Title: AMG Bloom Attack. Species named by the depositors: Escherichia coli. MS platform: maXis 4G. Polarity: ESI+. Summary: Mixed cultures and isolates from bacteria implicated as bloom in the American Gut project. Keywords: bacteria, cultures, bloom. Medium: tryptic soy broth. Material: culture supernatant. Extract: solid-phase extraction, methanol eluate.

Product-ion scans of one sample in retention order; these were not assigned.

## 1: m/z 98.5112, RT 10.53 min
# over 30%
87.0036 / 96.0088
# 5 to 30%
77.9993 / 88.0233 / 90.9459 / 95.0125 / 97.0083

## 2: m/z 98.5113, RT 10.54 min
# over 30%
87.0038 / 96.0091
# 5 to 30%
90.9482 / 91.9899 / 94.0284
# up to 5%
86.0052 / 95.0139

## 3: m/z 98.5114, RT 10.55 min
# over 30%
87.0031 / 96.0096
# 5 to 30%
90.9496 / 95.0143

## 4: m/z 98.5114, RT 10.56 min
# over 30%
87.0040 / 96.0061
# 5 to 30%
80.0156 / 82.9942 / 86.8640 / 87.0306 / 87.1187 / 90.9490 / 94.0833 / 95.0108

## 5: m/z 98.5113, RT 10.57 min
# over 30%
87.0036 / 96.0087
# 5 to 30%
77.9982 / 88.0018 / 89.9594 / 90.9454 / 95.0139
# up to 5%
81.9380

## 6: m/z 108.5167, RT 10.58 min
# over 30%
87.0031 / 96.0085
# 5 to 30%
86.0053 / 95.0099
# up to 5%
77.9975 / 82.9981 / 105.0152

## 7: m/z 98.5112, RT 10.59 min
# over 30%
87.0036 / 96.0104
# 5 to 30%
76.9997 / 87.0919 / 90.9452
# up to 5%
86.0052

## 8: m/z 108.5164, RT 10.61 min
# over 30%
87.0029 / 96.0082
# 5 to 30%
77.9963 / 86.0085 / 95.0105 / 99.0129 / 105.0123
# up to 5%
87.0986 / 104.0165

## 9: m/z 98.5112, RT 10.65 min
# over 30%
87.0023 / 96.0079
# 5 to 30%
78.0024 / 82.9974 / 86.0147 / 87.9992 / 95.0074

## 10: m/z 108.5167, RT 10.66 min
# over 30%
87.0031 / 96.0097
# 5 to 30%
77.9971 / 86.0055 / 90.8980 / 95.0106

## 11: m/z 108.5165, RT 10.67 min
# over 30%
87.0039 / 96.0075
# 5 to 30%
86.0040 / 95.0101 / 104.0177
# up to 5%
77.9986 / 89.9305 / 100.9381

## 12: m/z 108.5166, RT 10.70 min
# over 30%
87.0037 / 96.0086
# 5 to 30%
77.9976 / 86.0058 / 95.0120 / 105.0131
# up to 5%
77.0027 / 87.0680 / 88.0042 / 96.0939 / 97.0081

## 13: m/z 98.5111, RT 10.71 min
# over 30%
87.0026 / 96.0085
# 5 to 30%
86.0031 / 86.0174 / 88.9517

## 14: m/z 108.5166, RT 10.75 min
# over 30%
87.0032 / 96.0070
# 5 to 30%
77.9975 / 80.0559 / 86.0020 / 87.0387 / 99.0099 / 99.9476 / 105.0145
# up to 5%
87.0851 / 105.1306

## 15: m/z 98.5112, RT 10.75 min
# over 30%
87.0046 / 96.0076
# 5 to 30%
81.9379 / 82.0291 / 86.0073 / 87.1093 / 88.0039 / 95.0079

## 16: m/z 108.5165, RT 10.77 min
# over 30%
87.0035 / 96.0082
# 5 to 30%
77.9976 / 86.0063 / 86.9587 / 89.9385 / 95.0152 / 97.0077 / 99.9466 / 105.0133
# up to 5%
93.9548

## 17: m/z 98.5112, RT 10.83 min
# over 30%
87.0029 / 96.0100
# 5 to 30%
86.0053 / 88.0822 / 90.9473

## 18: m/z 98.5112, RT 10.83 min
# over 30%
87.0030 / 96.0083
# 5 to 30%
77.9979 / 85.9938 / 97.0110
# up to 5%
95.0069

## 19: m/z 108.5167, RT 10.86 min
# over 30%
87.0036 / 96.0091
# 5 to 30%
86.0072 / 95.0110 / 105.0139
# up to 5%
86.8872 / 87.0252 / 87.1082 / 88.0065 / 97.8667 / 99.9479

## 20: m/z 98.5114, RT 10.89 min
# over 30%
87.0045 / 96.0094
# 5 to 30%
82.9930 / 88.0088

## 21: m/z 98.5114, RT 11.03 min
# over 30%
87.0034 / 96.0089
# up to 5%
90.9473

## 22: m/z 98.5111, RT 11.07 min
# over 30%
87.0046 / 96.0101
# 5 to 30%
86.9604

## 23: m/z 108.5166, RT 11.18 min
# over 30%
87.0034 / 96.0075
# 5 to 30%
77.9955 / 86.0085 / 95.0038 / 105.0146

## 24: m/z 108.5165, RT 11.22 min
# over 30%
87.0042 / 96.0083
# up to 5%
99.8866

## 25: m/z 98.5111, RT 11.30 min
# over 30%
87.0045
# 5 to 30%
78.0014 / 86.0069 / 90.9484 / 95.0111 / 95.9850 / 96.0087

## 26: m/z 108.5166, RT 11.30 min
# over 30%
87.0038 / 96.0089
# 5 to 30%
77.9981 / 95.0111 / 105.0131
# up to 5%
90.9016 / 106.0147

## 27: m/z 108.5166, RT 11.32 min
# over 30%
87.0035 / 96.0087
# 5 to 30%
77.9992 / 86.0050
# up to 5%
76.9999 / 95.0111 / 98.0137 / 105.0130 / 105.0489 / 105.1183

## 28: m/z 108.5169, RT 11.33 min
# over 30%
87.0036 / 96.0085
# 5 to 30%
95.0098 / 105.0149
# up to 5%
77.9958 / 86.0026 / 95.9512 / 96.9956

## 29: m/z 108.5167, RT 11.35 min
# over 30%
87.0031 / 96.0091
# 5 to 30%
77.9959 / 86.0043 / 95.0091 / 105.0106
# up to 5%
88.0213 / 97.9890 / 101.9072 / 104.0151

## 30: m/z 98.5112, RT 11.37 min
# over 30%
87.0030 / 96.0100
# 5 to 30%
78.0009 / 92.0782 / 95.0113
# up to 5%
81.9360

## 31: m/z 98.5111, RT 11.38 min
# over 30%
87.0034 / 96.0070
# 5 to 30%
78.0002 / 85.9985 / 88.9979 / 90.9470 / 95.0136

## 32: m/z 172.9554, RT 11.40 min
# over 30%
131.9272 / 149.9392
# 5 to 30%
89.8929 / 89.9627 / 90.9029 / 109.1003 / 113.9578 / 118.0274 / 126.0234 / 128.9226 / 128.9579 / 130.9937 / 133.9273 / 137.9613 / 140.9449 / 143.0888 / 143.9735 / 151.9354 / 167.9582

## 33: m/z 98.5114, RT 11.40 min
# over 30%
87.0037 / 96.0079
# 5 to 30%
77.9964

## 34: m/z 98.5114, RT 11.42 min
# over 30%
87.0042 / 96.0083
# 5 to 30%
77.9979 / 90.9460 / 95.0107 / 97.0099
# up to 5%
88.0037

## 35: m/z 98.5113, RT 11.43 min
# over 30%
87.0041 / 96.0086
# 5 to 30%
77.9990 / 88.0040

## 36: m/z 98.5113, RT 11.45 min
# over 30%
87.0040 / 96.0089
# 5 to 30%
90.9461 / 95.0099

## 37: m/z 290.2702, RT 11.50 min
# over 30%
290.2675
# 5 to 30%
133.9698 / 145.0858 / 166.0852 / 175.8757 / 201.8620 / 214.9995 / 215.0247 / 219.1374 / 232.0227 / 242.2479 / 242.8687 / 242.9846 / 243.0259 / 246.8733 / 254.9722 / 261.0143 / 267.9645 / 270.0064 / 284.0815
# up to 5%
271.0318

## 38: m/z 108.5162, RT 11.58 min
# over 30%
87.0019 / 96.0100
# 5 to 30%
90.0038 / 95.0111 / 97.0098 / 99.0145 / 105.0137 / 106.0167
# up to 5%
90.9470 / 98.8611

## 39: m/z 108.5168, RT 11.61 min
# over 30%
87.0045 / 96.0089
# 5 to 30%
86.0069 / 87.0390 / 88.0057 / 94.0117 / 95.8992 / 97.0090 / 98.0109 / 105.0088
# up to 5%
99.0107

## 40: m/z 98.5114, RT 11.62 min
# over 30%
87.0021 / 96.0099
# 5 to 30%
77.9976 / 86.0083 / 88.0028 / 95.0098
